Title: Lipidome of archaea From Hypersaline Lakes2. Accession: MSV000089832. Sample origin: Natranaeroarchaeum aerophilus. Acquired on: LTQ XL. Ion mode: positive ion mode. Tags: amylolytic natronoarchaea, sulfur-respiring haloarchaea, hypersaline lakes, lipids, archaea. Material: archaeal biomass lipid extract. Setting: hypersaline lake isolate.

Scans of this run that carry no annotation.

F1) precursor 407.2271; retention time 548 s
mz,intensity
360.1344,999
361.2316,264
362.1899,31
391.0940,10

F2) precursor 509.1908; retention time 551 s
mz,intensity
327.0028,999
314.9855,387
133.0529,287
270.9813,217
177.1207,198
328.1038,181
421.2077,142
221.0911,128
465.2174,117
309.0909,107
265.1362,98
316.1375,85
491.0418,59
239.0950,59

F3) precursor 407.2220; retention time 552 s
mz,intensity
360.1027,999
361.1588,265
362.2576,46

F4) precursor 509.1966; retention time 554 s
mz,intensity
327.0134,999
314.9495,424
133.0691,388
271.1360,277
177.0101,268
221.0146,173
421.2737,173
328.1035,167
465.1523,143
316.0266,111
309.0563,109
264.8879,100
239.0321,58
466.0711,56

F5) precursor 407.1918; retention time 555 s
mz,intensity
360.1398,999
361.2409,237
407.1932,39
362.1610,26
405.1991,17

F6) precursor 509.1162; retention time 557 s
mz,intensity
327.0995,999
314.9957,396
133.0771,365
271.0970,220
177.1381,194
421.1895,169
220.9505,131
316.1510,118
328.0833,113
309.0933,111
465.1425,76
265.0526,48
283.1616,41
182.9781,32

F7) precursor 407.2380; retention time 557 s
mz,intensity
360.0739,999
361.1709,273
362.2895,28

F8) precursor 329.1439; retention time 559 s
mz,intensity
267.1093,999
141.0743,296
257.0637,208
87.0909,144
268.2117,111
269.2042,64
154.9975,58
224.9613,47
169.1656,46
229.0975,45
227.2126,44
132.9980,43
258.1373,42
211.2255,41

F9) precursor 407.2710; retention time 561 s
mz,intensity
360.1267,999
361.1475,260
362.2051,35
405.2336,16

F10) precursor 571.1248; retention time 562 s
mz,intensity
403.0894,999
377.0196,273
333.0910,199
404.1183,167
133.1366,143
177.0360,94
315.1638,93
359.0988,85
209.0684,75
527.2289,72
378.2682,70
221.1027,67
483.1409,62
279.0609,59

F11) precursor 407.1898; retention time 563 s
mz,intensity
360.1478,999
361.1959,262
362.2310,32

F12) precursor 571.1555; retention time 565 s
mz,intensity
403.0634,999
376.9730,347
333.1033,235
404.1389,197
133.0546,120
359.0258,107
315.0251,96
177.1859,95
208.9821,87
279.0322,70
378.1515,65
527.0594,64
221.0540,62
483.0923,61
